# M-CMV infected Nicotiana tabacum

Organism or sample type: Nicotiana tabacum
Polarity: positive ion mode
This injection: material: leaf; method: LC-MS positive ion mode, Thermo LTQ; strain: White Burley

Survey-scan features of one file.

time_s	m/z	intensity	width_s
294	614.1	1.3e4	6
294	816.6	1.2e4	9
294	817.7	1.2e4	7
295	295.8	3.7e4	13
295	377.4	3.6e4	3
295	990.9	2.4e4	4
295	359.4	2.3e4	6
295	931.3	2.1e4	3
295	122.2	2.1e4	13
295	173.1	1.8e4	7
295	306.3	1.4e4	9
295	581.5	1.4e4	6
295	244.3	4.4e4	3
295	322.2	3.2e4	2
295	308.1	3.2e4	3
295	523.4	3.2e4	2
295	286.4	3.0e4	5
295	509.3	2.6e4	6
295	834.1	1.6e4	4
295	462.3	1.4e4	7
295	392.3	1.3e4	4
295	844.3	1.2e4	6
295	223.2	6.8e4	2
295	340.2	6.3e4	2
295	339.5	5.0e4	2
295	341.1	3.0e4	2
295	307.3	3.0e4	2
295	617.6	2.8e4	3
295	861.0	2.5e4	2
295	531.6	2.2e4	6
295	408.3	2.2e4	3
295	569.5	1.5e4	3
295	643.5	1.3e4	5
295	323.2	1.3e4	3
295	637.3	1.3e4	5
295	642.6	1.3e4	6
295	518.3	1.3e4	3
295	522.5	1.3e4	3
296	529.6	4.5e4	4
296	524.1	4.2e4	3
